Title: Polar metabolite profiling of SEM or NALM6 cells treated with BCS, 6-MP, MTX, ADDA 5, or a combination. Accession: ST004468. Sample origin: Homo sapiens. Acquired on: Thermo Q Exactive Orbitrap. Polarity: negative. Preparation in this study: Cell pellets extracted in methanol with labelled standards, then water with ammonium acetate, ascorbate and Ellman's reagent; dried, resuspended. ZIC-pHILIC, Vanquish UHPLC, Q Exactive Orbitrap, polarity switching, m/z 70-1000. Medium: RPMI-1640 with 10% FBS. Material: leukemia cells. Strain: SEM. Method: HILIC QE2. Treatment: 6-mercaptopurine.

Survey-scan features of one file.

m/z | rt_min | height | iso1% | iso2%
258.985 | 7.57 | 4.0e5 | - | -
333.019 | 7.57 | 3.9e5 | - | -
228.997 | 7.57 | 3.9e5 | - | -
397.041 | 7.57 | 3.7e5 | - | -
259.977 | 7.57 | 2.9e5 | - | -
229.987 | 7.57 | 2.8e5 | - | -
322.003 | 7.57 | 2.6e5 | - | -
121.001 | 7.62 | 2.1e5 | - | -
375.075 | 7.64 | 1.1e6 | 13 | 2
111.010 | 7.70 | 1.7e6 | - | -
75.009 | 7.70 | 1.6e6 | - | -
106.024 | 7.70 | 9.0e5 | - | -
163.026 | 7.70 | 6.3e5 | - | -
130.024 | 7.70 | 4.5e5 | - | -
110.026 | 7.70 | 3.9e5 | - | -
220.036 | 7.70 | 3.2e5 | - | -
113.026 | 7.70 | 3.0e5 | - | -
101.025 | 7.72 | 2.3e6 | - | -
206.031 | 7.72 | 2.2e6 | - | -
87.009 | 7.72 | 2.1e6 | - | -
94.981 | 7.72 | 1.4e6 | - | -
80.965 | 7.72 | 1.2e6 | - | -
162.042 | 7.72 | 1.1e6 | - | -
383.047 | 7.72 | 1.1e6 | 14 | -
209.031 | 7.72 | 1.0e6 | - | -
85.029 | 7.72 | 9.5e5 | - | -
118.016 | 7.72 | 8.8e5 | - | -
131.019 | 7.72 | 7.7e5 | - | -
119.036 | 7.72 | 6.9e5 | - | -
136.042 | 7.72 | 6.1e5 | - | -
86.025 | 7.72 | 5.7e5 | - | -
154.016 | 7.72 | 5.4e5 | - | -
83.014 | 7.72 | 4.4e5 | - | -
172.026 | 7.72 | 4.0e5 | - | -
74.025 | 7.72 | 3.1e5 | - | -
401.057 | 7.72 | 2.6e5 | - | -
121.031 | 7.72 | 2.5e5 | - | -
398.058 | 7.72 | 2.4e5 | - | -
382.063 | 7.72 | 2.4e5 | - | -
107.025 | 7.72 | 2.2e5 | - | -
